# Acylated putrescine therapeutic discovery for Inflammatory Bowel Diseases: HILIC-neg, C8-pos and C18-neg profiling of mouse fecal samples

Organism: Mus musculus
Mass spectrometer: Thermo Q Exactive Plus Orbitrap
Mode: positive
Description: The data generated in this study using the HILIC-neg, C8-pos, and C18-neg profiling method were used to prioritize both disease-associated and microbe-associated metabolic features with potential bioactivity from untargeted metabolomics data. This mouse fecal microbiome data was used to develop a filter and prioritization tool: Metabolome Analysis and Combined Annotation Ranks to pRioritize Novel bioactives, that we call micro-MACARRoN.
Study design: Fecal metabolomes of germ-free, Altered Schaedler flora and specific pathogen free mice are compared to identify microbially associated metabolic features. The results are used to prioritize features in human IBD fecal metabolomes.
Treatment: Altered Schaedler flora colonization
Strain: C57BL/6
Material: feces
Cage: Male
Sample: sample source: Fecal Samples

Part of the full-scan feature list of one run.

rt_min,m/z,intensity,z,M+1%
4.83,711.976,3.8e5,2,73
4.84,358.332,7.7e5,1,24
4.84,527.887,3.2e5,-,-
4.85,549.398,6.0e5,2,55
4.86,449.154,6.8e5,-,-
4.87,410.374,3.6e5,1,35
4.87,534.296,3.1e5,1,34
4.88,586.309,5.5e5,1,28
4.88,362.246,2.9e5,-,-
4.88,285.221,2.7e5,-,-
4.88,607.421,2.5e5,-,-
4.88,382.343,2.4e5,-,-
4.89,580.293,2.5e5,-,-
4.89,695.974,2.2e5,-,-
4.89,314.342,1.1e6,1,22
4.89,585.408,3.0e5,1,23
4.89,476.275,2.6e5,-,-
4.90,350.303,3.4e5,1,20
4.90,457.329,1.1e6,1,33
4.90,408.345,8.4e5,1,25
4.90,328.321,3.0e5,1,24
4.90,695.471,3.0e5,1,34
4.90,452.374,2.4e5,-,-
4.91,417.337,3.0e5,1,25
4.92,376.319,1.2e6,-,-
4.92,652.474,3.0e5,2,71
4.92,674.487,2.8e5,-,-
4.93,719.486,3.2e5,-,-
4.94,369.384,2.3e5,1,30
4.95,386.362,8.1e5,1,22
4.95,280.264,6.4e5,1,22
4.95,374.363,5.1e5,1,32
4.95,718.984,3.9e5,1,40
4.95,377.324,3.8e5,-,-
4.96,334.295,7.6e5,-,-
4.96,693.528,3.1e5,1,64
4.96,403.305,3.6e5,-,-
4.96,741.499,3.2e5,2,52
4.96,737.584,2.4e5,-,-
4.97,421.336,1.1e6,-,-
4.97,507.225,7.7e5,-,-
4.97,696.559,4.7e5,1,48
4.97,701.514,4.2e5,-,-
4.97,774.604,3.8e5,-,-
4.97,755.503,3.4e5,1,75
4.97,747.593,2.5e5,-,-
4.97,465.336,2.3e5,-,-
4.97,430.390,6.9e5,1,24
4.98,439.237,1.4e6,1,32
4.98,397.311,1.3e6,-,-
4.98,526.432,1.2e6,-,-
4.98,748.590,9.5e5,1,56
4.98,445.254,9.4e5,1,24
4.98,736.581,7.8e5,-,-
4.98,265.253,7.4e5,1,27
4.98,453.253,6.2e5,1,25
4.98,688.484,5.0e5,2,75
4.98,416.318,4.3e5,-,-
4.98,381.281,3.9e5,-,-
4.98,521.240,3.8e5,1,38
4.98,710.497,3.6e5,2,66
4.98,556.908,3.5e5,-,-
4.98,717.547,3.4e5,-,-
4.98,575.212,3.2e5,-,-
4.98,420.277,3.1e5,-,-
4.98,462.244,3.0e5,-,-
4.98,461.360,2.7e5,-,-
4.98,259.191,2.7e5,-,-
4.98,319.263,2.2e5,-,-
4.99,421.273,1.3e6,1,27
4.99,666.471,8.3e5,1,39
4.99,411.327,7.7e5,-,-
4.99,504.316,6.8e5,1,30
4.99,509.271,5.0e5,1,29
4.99,392.314,4.7e5,1,36
4.99,504.344,2.5e5,-,-
4.99,285.206,2.3e5,-,-
4.99,384.347,2.2e5,-,-
4.99,600.934,6.4e5,-,-
5.00,644.458,9.5e5,2,72
5.00,740.997,5.1e5,-,-
5.00,570.458,6.0e5,1,35
5.00,527.435,3.8e5,-,-
5.00,401.267,3.4e5,-,-
5.00,622.445,1.1e6,2,69
5.00,400.378,4.5e5,-,-
5.00,289.274,4.2e5,-,-
5.00,578.921,3.3e5,-,-
5.01,600.432,9.5e5,1,26
5.01,350.326,7.6e5,1,24
5.01,483.409,5.8e5,-,-
5.01,333.300,4.8e5,1,22
5.01,556.406,3.9e5,-,-
5.01,666.973,5.0e5,-,-
5.01,462.298,3.5e5,1,30
5.02,403.263,1.3e6,-,-
5.02,578.419,5.8e5,-,-
5.02,402.267,3.9e5,-,-
5.02,419.237,2.7e5,-,-
5.03,417.278,4.0e5,1,23
5.03,404.266,3.0e5,-,-
5.04,614.484,2.7e5,-,-
5.04,437.362,6.6e5,1,30
5.04,372.347,6.4e5,1,24
5.04,346.278,6.4e5,-,-
5.04,322.272,5.8e5,1,18
5.04,368.260,4.4e5,1,23
5.04,636.442,2.6e5,2,88
5.05,459.345,7.5e5,1,32
5.05,435.347,2.7e5,1,29
5.05,348.275,2.5e5,-,-
5.06,328.267,9.1e5,-,-
5.06,343.285,2.4e5,-,-
5.06,371.101,3.7e5,1,33
5.06,365.267,3.2e5,1,20
5.06,318.182,2.6e5,-,-
5.07,480.309,8.4e5,1,33
5.07,724.493,3.0e5,-,-
5.07,614.429,2.8e5,1,33
5.07,379.320,3.5e5,1,30
5.07,681.495,2.7e5,-,-
5.08,317.179,1.3e6,-,-
5.08,323.196,1.1e6,1,21
5.08,279.232,4.1e5,1,23
5.08,617.386,3.5e5,1,52
5.08,595.404,3.1e5,1,40
5.08,399.182,2.4e5,-,-
5.08,385.166,6.2e5,1,26
5.08,748.005,2.8e5,-,-
5.08,453.154,2.8e5,-,-
5.08,391.183,2.8e5,-,-
5.08,725.524,2.4e5,2,79
5.08,511.520,1.1e6,1,35
5.08,703.509,3.1e5,-,-
5.08,392.324,2.9e5,-,-
5.09,533.502,5.5e5,1,31
5.09,294.219,2.7e5,-,-
5.09,491.328,1.1e6,1,29
5.10,748.507,2.5e5,2,58
5.10,391.321,1.1e6,-,-
5.10,287.306,4.9e5,-,-
5.11,354.337,7.7e5,-,-
5.11,428.374,7.4e5,1,32
5.11,413.303,4.2e5,1,38
5.13,608.523,4.9e5,1,41
5.13,449.154,4.6e5,-,-
5.14,252.046,2.6e5,-,-
5.14,270.279,7.6e5,1,18
5.14,770.018,3.6e5,1,26
5.14,427.304,3.4e5,1,19
5.15,484.348,2.7e5,3,88
5.15,717.505,4.0e5,1,45
5.16,431.352,6.5e5,-,-
5.16,695.492,6.5e5,-,-
5.16,585.427,2.8e5,-,-
5.16,600.325,2.3e5,-,-
5.16,739.518,2.3e5,-,-
5.16,466.389,3.4e5,-,-
5.16,770.520,2.2e5,-,-
5.17,651.466,9.6e5,-,-
5.17,673.479,6.5e5,2,88
5.17,449.303,3.8e5,1,37
5.17,695.994,4.2e5,1,19
5.17,718.006,2.9e5,2,61
5.17,349.238,2.5e5,-,-
5.18,651.967,6.7e5,-,-
5.18,629.955,5.1e5,2,49
5.18,407.316,9.9e5,-,-
5.18,485.271,5.0e5,-,-
5.18,397.273,3.8e5,-,-
5.18,708.543,3.5e5,-,-
5.18,674.485,2.6e5,-,-
5.19,480.317,8.1e5,1,26
5.19,393.279,3.6e5,-,-
5.19,709.540,1.2e6,1,40
5.19,421.253,1.2e6,1,41
5.19,379.262,1.1e6,1,25
5.19,387.326,1.1e6,-,-
5.19,483.224,8.2e5,-,-
5.19,401.342,6.2e5,-,-
5.19,497.240,4.9e5,-,-
5.19,607.440,4.5e5,-,-
5.19,528.690,2.8e5,-,-
5.20,357.280,1.3e6,-,-
5.20,629.453,9.6e5,1,26
5.20,416.240,5.4e5,-,-
5.20,726.605,5.4e5,-,-
5.20,487.305,5.0e5,-,-
5.20,371.295,6.0e5,-,-
5.20,652.469,3.9e5,-,-
5.21,601.335,5.4e5,-,-
5.21,430.256,4.3e5,-,-
5.21,257.240,5.5e5,-,-
5.21,583.325,9.0e5,-,-
5.21,548.371,7.9e5,-,-
5.21,409.309,7.3e5,-,-
5.21,313.238,5.0e5,-,-
5.22,331.328,6.8e5,-,-
5.22,297.279,5.0e5,-,-
5.23,1044.793,5.9e5,-,-
5.23,241.244,1.3e6,-,-
5.23,669.548,7.8e5,-,-
5.23,257.254,4.9e5,-,-
5.24,527.317,1.2e6,-,-
5.24,338.341,9.7e5,-,-
5.24,760.533,9.7e5,-,-
5.24,682.040,8.5e5,-,-
5.24,735.485,7.3e5,-,-
5.25,356.275,1.3e6,-,-
5.25,762.504,1.3e6,-,-
5.25,685.030,1.2e6,-,-
5.25,709.510,1.1e6,-,-
5.26,1044.793,8.1e5,-,-
5.27,482.360,1.1e6,-,-
5.28,637.305,1.2e6,-,-
5.28,694.540,7.6e5,-,-
5.29,282.279,1.2e6,-,-
5.29,389.326,1.0e6,-,-
5.29,813.502,5.1e5,-,-
5.29,413.307,4.0e5,-,-
5.30,283.283,4.0e5,-,-
5.30,728.604,9.0e5,-,-
5.30,452.394,7.3e5,-,-
5.30,354.337,3.9e5,-,-
5.30,799.040,3.5e5,-,-
5.31,279.159,3.8e5,-,-
5.31,421.253,1.2e6,-,-
5.31,483.224,7.6e5,-,-
5.31,726.605,7.2e5,-,-
5.31,518.371,5.6e5,-,-
5.31,715.517,4.5e5,-,-
5.31,371.239,4.0e5,-,-
5.31,533.362,3.2e5,-,-
5.32,497.240,4.2e5,-,-
5.32,289.293,4.2e5,-,-
5.32,397.273,4.0e5,-,-
5.32,551.212,3.1e5,-,-
5.32,700.590,1.1e6,1,36
5.32,628.500,4.9e5,-,-
5.32,489.020,4.2e5,-,-
5.32,538.704,2.5e5,-,-
5.33,387.326,1.0e6,-,-
5.33,480.316,7.6e5,1,31
5.33,771.530,4.0e5,-,-
5.33,724.513,4.4e5,-,-
5.33,441.252,4.2e5,-,-
5.33,396.259,2.8e5,-,-
5.34,592.365,2.3e5,-,-
5.34,738.606,1.2e6,1,46
5.34,540.447,6.3e5,1,31
5.34,680.989,5.8e5,-,-
5.34,371.296,5.4e5,-,-
5.34,737.609,3.3e5,-,-
5.34,447.269,2.9e5,-,-
5.34,392.315,2.3e5,-,-
5.35,393.336,1.1e6,1,33
5.35,735.577,9.9e5,1,51
5.35,702.500,6.5e5,-,-
5.35,725.015,5.4e5,-,-
5.35,408.368,5.3e5,-,-
5.35,677.552,3.9e5,-,-
5.35,506.332,3.3e5,-,-
5.35,507.364,3.1e5,-,-
5.35,503.695,3.0e5,3,111
5.35,383.296,2.9e5,-,-
5.35,423.289,2.7e5,-,-
5.35,578.437,2.7e5,-,-
5.35,356.285,2.4e5,-,-
5.35,568.389,2.4e5,-,-
5.35,539.038,2.3e5,-,-
5.35,496.421,7.7e5,-,-
5.35,467.279,3.8e5,-,-
5.35,485.271,3.2e5,-,-
5.35,659.477,2.7e5,-,-
5.35,614.447,2.3e5,-,-
5.35,414.322,2.3e5,-,-
5.36,414.338,1.0e6,1,26
5.36,680.487,8.4e5,-,-
5.36,399.327,5.2e5,-,-
5.36,392.288,4.3e5,-,-
5.36,376.333,4.1e5,-,-
5.36,675.488,3.0e5,1,50
5.36,340.394,2.8e5,-,-
5.36,391.342,2.4e5,-,-
5.36,381.288,1.1e6,-,-
5.36,506.360,9.0e5,-,-
5.36,395.256,8.6e5,-,-
5.36,568.055,3.9e5,-,-
5.36,656.492,3.8e5,-,-
5.36,427.390,3.8e5,-,-
5.36,742.565,3.2e5,-,-
5.36,553.379,3.1e5,3,99
5.36,303.289,2.4e5,-,-
5.37,330.337,4.9e5,-,-
5.37,413.342,3.9e5,-,-
5.37,951.694,2.8e5,1,49
5.37,508.377,1.2e6,1,32
5.37,753.616,1.1e6,1,62
5.37,752.620,3.5e5,-,-
5.37,636.461,3.0e5,-,-
5.37,1081.825,2.2e5,-,-
5.37,649.472,8.5e5,-,-
5.37,389.305,5.8e5,1,37
5.37,733.519,3.3e5,-,-
5.37,779.632,2.3e5,-,-
5.37,385.346,2.3e5,-,-
5.38,658.473,6.4e5,2,64
5.38,486.295,2.6e5,-,-
5.38,443.351,2.6e5,-,-
5.38,843.561,2.4e5,-,-
5.39,393.278,1.3e6,1,22
5.39,655.489,8.9e5,-,-
5.39,263.237,3.7e5,-,-
5.39,351.221,3.5e5,-,-
5.39,365.200,3.5e5,-,-
5.39,349.212,3.4e5,-,-
5.39,270.279,3.2e5,-,-
5.39,623.423,2.7e5,-,-
5.39,683.387,2.7e5,-,-
5.39,380.219,2.3e5,-,-
5.39,339.163,2.3e5,-,-
5.39,304.233,8.9e5,-,-
5.39,378.266,8.9e5,-,-
5.39,917.622,7.6e5,1,57
5.39,351.230,6.5e5,-,-
5.39,601.442,5.1e5,-,-
5.39,404.281,4.2e5,-,-
5.39,481.408,3.5e5,-,-
5.39,650.475,3.5e5,-,-
5.39,457.240,3.0e5,-,-
5.39,879.675,2.9e5,1,70
5.39,530.358,2.7e5,-,-
5.39,281.247,2.6e5,-,-
5.40,337.167,5.2e5,-,-
5.40,924.643,3.9e5,-,-
5.40,739.532,2.9e5,-,-
5.40,419.293,4.4e5,-,-
5.40,942.718,3.5e5,-,-
5.41,378.232,4.3e5,-,-
5.41,639.389,2.3e5,-,-
5.41,379.216,1.1e6,-,-
5.41,480.405,9.7e5,-,-
5.41,923.639,7.1e5,-,-
5.41,337.205,4.3e5,-,-
5.41,636.962,2.5e5,-,-
5.41,450.298,5.5e5,1,30
5.41,329.247,2.2e5,-,-
5.41,463.318,2.2e5,-,-
5.42,336.326,1.3e6,1,25
5.42,432.384,6.1e5,1,38
5.42,423.326,4.1e5,-,-
5.42,479.313,3.6e5,-,-
5.42,429.319,6.4e5,1,20
5.42,457.331,5.2e5,-,-
5.43,387.182,8.4e5,-,-
5.43,627.434,6.9e5,1,44
5.43,401.198,3.9e5,1,28
5.43,421.306,4.1e5,-,-
5.43,393.199,3.4e5,1,25
5.43,689.404,2.6e5,1,63
5.43,356.316,2.6e5,-,-
5.44,247.133,4.6e5,1,18
5.44,537.700,2.4e5,3,90
5.44,497.431,2.8e5,-,-
5.44,597.520,2.5e5,1,39
5.45,305.247,8.5e5,1,26
5.45,361.271,4.2e5,-,-
5.45,309.277,3.8e5,-,-
5.45,438.298,3.0e5,-,-
5.45,761.549,2.5e5,1,31
5.46,504.306,8.2e5,1,28
5.46,308.295,5.2e5,1,26
5.46,526.288,3.8e5,1,23
5.46,459.347,3.7e5,1,36
5.46,290.284,3.3e5,-,-
5.46,300.290,2.3e5,-,-
5.47,273.258,7.4e5,1,23
5.47,394.295,5.1e5,-,-
5.48,394.331,3.4e5,1,34
5.48,455.169,3.0e5,-,-
5.48,313.250,3.0e5,1,20
5.49,566.349,1.0e6,1,32
5.49,385.235,1.3e6,1,23
5.49,558.051,3.1e5,3,113
5.50,449.154,4.4e5,-,-
5.50,523.378,3.3e5,-,-
5.50,572.727,2.5e5,-,-
5.50,538.053,2.8e5,-,-
5.50,775.547,2.6e5,-,-
5.50,508.702,2.6e5,-,-
5.52,523.043,3.6e5,-,-
5.52,573.061,2.4e5,-,-
5.53,424.283,1.0e6,1,26
5.53,508.367,3.1e5,-,-
5.53,776.049,2.3e5,-,-
5.53,250.178,6.1e5,-,-
5.53,709.509,5.0e5,-,-
5.54,458.400,8.0e5,1,29
5.54,296.220,6.5e5,1,18
5.54,731.521,4.0e5,2,71
